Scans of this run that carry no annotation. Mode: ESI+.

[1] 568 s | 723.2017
large (> 25 %):
108.087 / 115.077 / 117.091 / 157.125 / 175.136 / 233.174 / 438.290 / 467.311 / 720.485 / 720.997 / 721.502
medium (5–25 %):
232.118 / 409.275 / 447.304

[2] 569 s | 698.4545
large (> 25 %):
698.460
medium (5–25 %):
384.335
small (≤ 5 %):
115.076 / 117.093 / 401.358 / 665.602 / 675.959

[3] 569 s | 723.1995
large (> 25 %):
108.085 / 115.076 / 117.092 / 175.137 / 233.180 / 380.252 / 467.316 / 679.468 / 720.486 / 720.988 / 721.494
medium (5–25 %):
157.126 / 215.142 / 291.222 / 438.273 / 720.437

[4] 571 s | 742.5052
large (> 25 %):
742.501
medium (5–25 %):
115.076 / 117.093 / 157.104 / 175.136 / 313.204 / 389.251 / 447.295 / 505.338 / 563.379 / 679.469
small (≤ 5 %):
99.081 / 185.117 / 233.181 / 371.248 / 387.241 / 409.276 / 438.796 / 445.281 / 506.348 / 561.354 / 621.417 / 622.436 / 677.444 / 737.514

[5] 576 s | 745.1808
large (> 25 %):
745.186
medium (5–25 %):
389.252 / 496.345 / 554.384 / 742.505 / 743.002 / 743.501
small (≤ 5 %):
115.076 / 157.123 / 337.106 / 351.232 / 438.295 / 447.296 / 467.312 / 603.563 / 621.432 / 679.462 / 737.511

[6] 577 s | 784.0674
large (> 25 %):
115.076 / 117.093 / 157.114 / 175.131 / 186.125 / 389.257 / 447.300 / 505.339 / 563.381 / 564.388 / 621.423 / 679.471 / 725.501 / 725.838 / 726.173 / 737.505
medium (5–25 %):
99.081 / 108.088 / 215.153 / 233.174 / 313.201 / 331.196 / 371.245 / 390.255 / 445.253 / 622.420 / 726.502 / 781.563

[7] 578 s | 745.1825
large (> 25 %):
745.182
medium (5–25 %):
99.082 / 115.077 / 380.254 / 409.270 / 467.317 / 742.500 / 743.008 / 743.510
small (≤ 5 %):
117.092 / 157.104 / 175.135 / 215.148 / 389.258 / 438.296 / 438.802 / 496.334 / 679.463 / 737.500 / 743.435

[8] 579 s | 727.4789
large (> 25 %):
117.091 / 175.135 / 725.500 / 725.837 / 727.478
medium (5–25 %):
87.040 / 99.080 / 108.087 / 115.077 / 137.108 / 157.126 / 166.129 / 186.127 / 195.147 / 233.177 / 291.220 / 313.205 / 389.249 / 429.288 / 447.300 / 505.341 / 563.382 / 621.422 / 679.463 / 680.464
small (≤ 5 %):
157.104 / 704.477 / 704.979

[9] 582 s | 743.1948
large (> 25 %):
87.044 / 157.113 / 175.135 / 203.095 / 232.118 / 261.142 / 380.252 / 409.268 / 438.299 / 438.796 / 447.306 / 496.841 / 505.337 / 563.385 / 583.396

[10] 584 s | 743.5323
large (> 25 %):
117.092 / 157.123 / 174.074 / 175.137 / 186.127 / 232.119 / 351.231 / 380.245 / 389.253 / 438.299 / 447.298 / 467.318 / 475.294 / 496.331 / 496.838 / 533.341 / 563.391 / 583.399 / 679.459 / 737.519

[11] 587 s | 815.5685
large (> 25 %):
815.567
small (≤ 5 %):
117.092 / 157.105 / 157.127 / 175.134 / 186.127 / 233.178 / 313.206 / 331.225 / 389.257 / 445.290 / 447.298 / 466.319 / 467.311 / 467.815 / 505.336 / 506.337 / 525.356 / 554.385 / 563.385 / 564.383 / 621.422 / 622.426 / 679.473 / 737.498 / 795.549 / 796.552 / 813.544

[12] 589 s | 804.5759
large (> 25 %):
115.076 / 117.092 / 157.125 / 175.135 / 186.127 / 233.178 / 313.200 / 331.214 / 387.242 / 389.256 / 445.283 / 447.297 / 505.339 / 563.381 / 621.422 / 622.427 / 679.468 / 737.510 / 738.511 / 744.849 / 745.186 / 745.522 / 745.853 / 795.554
medium (5–25 %):
108.087 / 448.302 / 680.470 / 735.494

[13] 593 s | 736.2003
large (> 25 %):
117.093 / 380.250 / 389.258 / 409.272 / 409.771 / 438.291 / 438.793 / 447.296 / 467.314 / 467.817 / 496.335 / 496.836 / 505.336 / 525.354 / 525.857 / 554.884
medium (5–25 %):
157.106 / 175.133 / 186.128 / 313.204 / 342.224 / 351.228 / 468.317 / 554.380 / 563.382 / 583.395 / 583.902 / 679.464

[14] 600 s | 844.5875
large (> 25 %):
844.586
small (≤ 5 %):
108.084 / 117.091 / 175.134 / 186.129 / 215.146 / 233.180 / 389.258 / 445.276 / 447.303 / 448.310 / 505.342 / 563.381 / 621.430 / 622.427 / 679.480 / 737.497 / 738.527 / 795.556 / 842.588

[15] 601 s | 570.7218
large (> 25 %):
570.721
medium (5–25 %):
174.072
small (≤ 5 %):
203.097 / 232.114 / 249.064 / 563.369

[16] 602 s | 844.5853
large (> 25 %):
844.586
small (≤ 5 %):
115.074 / 117.092 / 186.127 / 215.171 / 233.181 / 273.193 / 331.212 / 337.106 / 389.251 / 447.292 / 505.345 / 563.380 / 621.424 / 622.419 / 679.479 / 680.463 / 737.497 / 795.541

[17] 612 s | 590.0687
large (> 25 %):
590.069
medium (5–25 %):
203.094
small (≤ 5 %):
174.073 / 175.069 / 204.094 / 232.115 / 249.069 / 331.206 / 389.257 / 438.302 / 505.343

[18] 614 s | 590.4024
large (> 25 %):
590.402
small (≤ 5 %):
155.082 / 203.097 / 209.035 / 232.112 / 233.114 / 389.252 / 438.302 / 563.373

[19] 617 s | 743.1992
large (> 25 %):
87.045 / 117.092 / 157.127 / 175.140 / 232.116 / 233.175 / 409.265 / 409.774 / 438.294 / 467.312 / 496.338 / 525.350 / 554.380 / 621.424 / 664.054 / 737.503

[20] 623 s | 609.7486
large (> 25 %):
609.751
small (≤ 5 %):
155.080 / 175.072 / 203.092 / 380.252 / 389.255 / 438.298 / 447.297 / 467.317 / 467.814 / 496.336 / 558.019 / 561.368 / 563.373

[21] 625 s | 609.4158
large (> 25 %):
609.415
small (≤ 5 %):
117.094 / 175.074 / 175.137 / 203.095 / 204.092 / 232.111 / 249.063 / 313.193 / 351.230 / 371.245 / 380.252 / 389.256 / 390.257 / 409.272 / 438.296 / 438.790 / 447.296 / 467.314 / 467.824 / 496.326 / 505.338 / 525.357 / 561.367 / 563.388 / 604.931

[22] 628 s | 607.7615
large (> 25 %):
115.076 / 117.093 / 157.105 / 157.127 / 174.073 / 175.073 / 175.091 / 186.129 / 203.097 / 232.120 / 261.137 / 313.209 / 365.143 / 380.253 / 380.743 / 389.253 / 409.269 / 447.294 / 505.336 / 525.348 / 563.380 / 605.425

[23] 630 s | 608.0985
large (> 25 %):
99.077 / 174.072 / 175.072 / 175.135 / 203.095 / 232.117 / 261.137 / 313.200 / 389.251 / 438.291 / 438.792 / 447.290 / 496.328 / 505.335 / 525.358 / 563.391

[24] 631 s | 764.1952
large (> 25 %):
764.194
medium (5–25 %):
99.081 / 117.091 / 155.082 / 175.134 / 409.272 / 438.296 / 438.794 / 467.309 / 467.810 / 496.330 / 525.357 / 554.388 / 563.379 / 737.516
small (≤ 5 %):
244.174 / 313.201 / 371.740 / 447.285

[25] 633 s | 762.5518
large (> 25 %):
117.093 / 174.071 / 175.137 / 203.097 / 232.118 / 233.182 / 261.139 / 351.728 / 389.250 / 409.269 / 438.286 / 447.298 / 467.314 / 496.332 / 496.832 / 505.334 / 525.360 / 526.362 / 563.365 / 737.516

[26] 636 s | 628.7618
large (> 25 %):
628.764
small (≤ 5 %):
117.092 / 155.085 / 175.072 / 175.141 / 203.097 / 232.119 / 233.177 / 331.218 / 380.248 / 387.240 / 389.254 / 409.269 / 409.780 / 438.293 / 447.294 / 467.308 / 496.336 / 505.346 / 525.353 / 563.385 / 564.387 / 583.395 / 621.421 / 625.386

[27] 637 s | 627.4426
large (> 25 %):
624.036
medium (5–25 %):
117.092 / 174.075 / 203.093 / 389.254 / 409.272 / 438.290 / 447.291 / 467.314 / 505.342 / 525.352 / 542.015 / 621.430 / 624.379 / 625.037
small (≤ 5 %):
155.080 / 232.115 / 249.064 / 313.203 / 380.247 / 438.793 / 479.992 / 539.275 / 554.360 / 560.025 / 563.382 / 622.431 / 623.948

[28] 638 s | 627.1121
large (> 25 %):
624.039
medium (5–25 %):
438.296 / 505.340 / 542.013 / 621.409 / 623.034 / 625.040
small (≤ 5 %):
117.091 / 155.079 / 174.073 / 175.132 / 232.114 / 380.243 / 380.752 / 389.265 / 409.272 / 447.298 / 467.312 / 477.997 / 496.333 / 525.359 / 540.008 / 563.383 / 622.023 / 623.384 / 624.377 / 625.308

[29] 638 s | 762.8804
large (> 25 %):
99.079 / 117.093 / 157.124 / 174.073 / 203.095 / 232.117 / 261.135 / 380.252 / 380.746 / 409.269 / 438.292 / 438.796 / 447.299 / 467.315 / 467.815 / 496.334 / 496.841 / 497.336 / 505.338 / 525.346 / 525.854 / 554.382 / 583.400 / 583.906 / 612.407 / 621.416 / 679.464 / 737.508

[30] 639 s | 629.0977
large (> 25 %):
629.097
small (≤ 5 %):
99.079 / 117.091 / 157.123 / 174.075 / 175.071 / 186.125 / 232.115 / 233.114 / 313.203 / 322.204 / 351.227 / 380.250 / 380.741 / 389.256 / 409.267 / 409.771 / 438.291 / 438.794 / 447.295 / 448.302 / 467.309 / 467.817 / 496.331 / 505.337 / 563.379 / 564.387 / 621.423

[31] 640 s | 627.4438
large (> 25 %):
624.036
medium (5–25 %):
117.092 / 155.083 / 157.106 / 157.121 / 174.072 / 186.126 / 203.093 / 313.207 / 389.252 / 390.256 / 408.270 / 409.270 / 438.287 / 447.301 / 467.317 / 467.812 / 496.330 / 505.330 / 506.340 / 525.364 / 542.017 / 563.376 / 564.385 / 621.420 / 624.386 / 625.037 / 625.404

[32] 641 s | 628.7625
large (> 25 %):
628.762
small (≤ 5 %):
117.088 / 155.077 / 175.133 / 186.133 / 203.093 / 261.137 / 313.202 / 351.228 / 380.247 / 380.749 / 387.244 / 389.252 / 409.272 / 409.768 / 429.277 / 438.285 / 447.296 / 458.309 / 467.310 / 496.333 / 505.332 / 545.374 / 554.371 / 563.383 / 583.405 / 621.424 / 622.427

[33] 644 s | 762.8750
large (> 25 %):
99.081 / 117.090 / 186.123 / 203.096 / 232.114 / 233.179 / 244.171 / 261.137 / 389.256 / 409.275 / 409.775 / 438.300 / 438.802 / 447.297 / 467.314 / 496.324 / 505.346 / 525.353 / 525.846 / 563.379 / 583.901 / 611.416 / 621.413 / 737.506

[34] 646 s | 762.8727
large (> 25 %):
99.082 / 115.076 / 117.093 / 157.104 / 186.125 / 232.119 / 328.181 / 351.229 / 380.246 / 389.250 / 438.292 / 447.303 / 467.309 / 467.814 / 496.329 / 505.340 / 525.353 / 525.855 / 553.364 / 554.374 / 554.866 / 583.397 / 612.409 / 679.461 / 737.497

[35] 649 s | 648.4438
large (> 25 %):
648.446
medium (5–25 %):
337.107
small (≤ 5 %):
175.131 / 203.097 / 305.091 / 313.203 / 380.249 / 389.250 / 409.267 / 409.772 / 438.299 / 438.797 / 445.280 / 447.296 / 448.300 / 467.314 / 467.818 / 503.329 / 505.331 / 563.385 / 621.404

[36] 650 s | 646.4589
large (> 25 %):
99.081 / 117.091 / 157.122 / 174.073 / 175.133 / 261.132 / 290.167 / 331.212 / 337.110 / 351.229 / 371.245 / 380.249 / 389.255 / 409.266 / 437.278 / 438.294 / 438.792 / 447.296 / 466.796 / 467.310 / 496.348 / 496.834 / 503.322 / 505.332 / 563.380 / 612.411 / 621.415 / 622.425

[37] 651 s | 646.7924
large (> 25 %):
117.091 / 175.075 / 175.135 / 186.127 / 249.065 / 313.197 / 331.215 / 337.107 / 351.229 / 351.727 / 380.248 / 389.252 / 408.271 / 409.271 / 429.289 / 438.289 / 447.296 / 467.309 / 467.811 / 496.337 / 505.336 / 525.360 / 563.376 / 621.418 / 622.430
medium (5–25 %):
157.114 / 409.772 / 506.345

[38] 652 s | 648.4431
large (> 25 %):
648.444
small (≤ 5 %):
117.088 / 157.103 / 175.134 / 186.126 / 233.176 / 331.209 / 337.106 / 351.225 / 351.729 / 371.245 / 380.244 / 380.749 / 389.252 / 409.270 / 438.294 / 438.792 / 447.296 / 448.302 / 467.314 / 496.327 / 496.839 / 505.337 / 554.376 / 563.381 / 564.385 / 621.418 / 622.424

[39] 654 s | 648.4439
large (> 25 %):
648.444
small (≤ 5 %):
117.090 / 175.136 / 186.125 / 203.094 / 313.203 / 331.211 / 337.107 / 342.225 / 351.231 / 371.241 / 380.248 / 389.251 / 409.273 / 409.765 / 438.295 / 438.795 / 447.296 / 467.311 / 467.814 / 496.333 / 505.337 / 506.345 / 525.344 / 563.375 / 603.409 / 621.420 / 622.424

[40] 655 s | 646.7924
large (> 25 %):
117.093 / 157.107 / 157.123 / 175.134 / 232.116 / 233.173 / 261.138 / 331.213 / 337.107 / 351.227 / 371.246 / 380.248 / 380.748 / 389.258 / 409.268 / 409.775 / 438.292 / 438.788 / 447.295 / 467.311 / 496.334 / 496.837 / 505.336 / 525.348 / 563.379 / 583.398 / 621.418 / 622.424

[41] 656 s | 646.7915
large (> 25 %):
117.091 / 157.105 / 175.135 / 232.115 / 313.202 / 337.108 / 342.222 / 371.241 / 380.246 / 380.752 / 389.255 / 409.270 / 409.773 / 438.290 / 438.795 / 445.280 / 447.294 / 448.302 / 467.309 / 496.337 / 496.835 / 505.334 / 525.352 / 525.859 / 563.380 / 564.396 / 621.421
medium (5–25 %):
244.168

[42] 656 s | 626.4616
large (> 25 %):
623.035 / 624.037
medium (5–25 %):
541.015
small (≤ 5 %):
117.089 / 559.023 / 622.032 / 623.382

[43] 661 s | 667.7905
large (> 25 %):
667.790
medium (5–25 %):
666.204
small (≤ 5 %):
313.200 / 380.245 / 409.271 / 438.277 / 447.294 / 505.337 / 665.949

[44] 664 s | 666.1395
large (> 25 %):
99.081 / 115.076 / 117.090 / 175.132 / 186.125 / 233.182 / 371.254 / 380.245 / 389.252 / 409.272 / 438.287 / 447.297 / 467.305 / 467.807 / 468.316 / 496.337 / 496.824 / 497.336 / 505.336 / 506.339 / 563.380 / 564.384 / 621.420 / 622.428 / 663.461

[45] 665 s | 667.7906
large (> 25 %):
667.791
small (≤ 5 %):
117.089 / 174.072 / 175.134 / 186.126 / 233.175 / 322.205 / 331.208 / 371.243 / 380.244 / 380.749 / 389.251 / 390.262 / 408.259 / 409.271 / 409.767 / 438.290 / 447.292 / 467.308 / 467.814 / 496.332 / 505.338 / 554.880 / 563.386 / 621.427 / 622.430 / 665.953 / 666.206

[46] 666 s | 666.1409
large (> 25 %):
157.103 / 175.130 / 186.127 / 203.094 / 331.209 / 351.228 / 365.141 / 371.243 / 380.246 / 380.750 / 389.256 / 409.271 / 409.771 / 438.290 / 438.788 / 439.291 / 447.294 / 448.306 / 467.308 / 467.811 / 496.334 / 503.326 / 505.336 / 525.346 / 554.378 / 563.379 / 621.411 / 663.468

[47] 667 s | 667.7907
large (> 25 %):
667.791
small (≤ 5 %):
117.091 / 157.107 / 313.200 / 331.209 / 351.229 / 371.244 / 380.248 / 389.254 / 409.267 / 409.765 / 438.292 / 438.795 / 447.296 / 448.301 / 467.311 / 467.817 / 496.330 / 496.821 / 503.324 / 505.334 / 525.352 / 554.379 / 563.376 / 621.421 / 622.421 / 665.963 / 666.201

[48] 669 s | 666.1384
large (> 25 %):
117.090 / 175.134 / 186.125 / 313.199 / 351.225 / 371.241 / 380.249 / 389.253 / 409.271 / 438.290 / 438.789 / 447.296 / 448.297 / 467.310 / 467.809 / 496.333 / 496.831 / 505.335 / 525.350 / 554.377 / 563.379 / 583.403 / 621.421 / 622.429 / 663.464
medium (5–25 %):
342.224 / 380.752

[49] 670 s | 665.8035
large (> 25 %):
117.092 / 186.125 / 313.200 / 331.213 / 342.221 / 351.230 / 371.246 / 380.249 / 380.750 / 389.251 / 409.272 / 409.773 / 438.292 / 438.788 / 447.297 / 448.300 / 467.311 / 467.814 / 496.329 / 496.837 / 505.334 / 525.353 / 525.853 / 554.374 / 563.384 / 621.420 / 622.429
medium (5–25 %):
583.397

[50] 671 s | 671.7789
large (> 25 %):
668.124 / 668.460 / 668.792
medium (5–25 %):
667.793 / 669.129
small (≤ 5 %):
621.411 / 669.440

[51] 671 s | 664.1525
large (> 25 %):
117.092 / 175.137 / 313.199 / 331.212 / 351.225 / 371.241 / 380.249 / 380.754 / 389.254 / 409.269 / 409.770 / 438.288 / 438.789 / 447.296 / 467.314 / 467.816 / 496.335 / 496.837 / 497.339 / 505.336 / 525.348 / 525.855 / 554.370 / 563.381 / 621.422 / 622.424
medium (5–25 %):
157.123 / 448.295

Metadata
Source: Homo sapiens
Instrument: maXis
Preparation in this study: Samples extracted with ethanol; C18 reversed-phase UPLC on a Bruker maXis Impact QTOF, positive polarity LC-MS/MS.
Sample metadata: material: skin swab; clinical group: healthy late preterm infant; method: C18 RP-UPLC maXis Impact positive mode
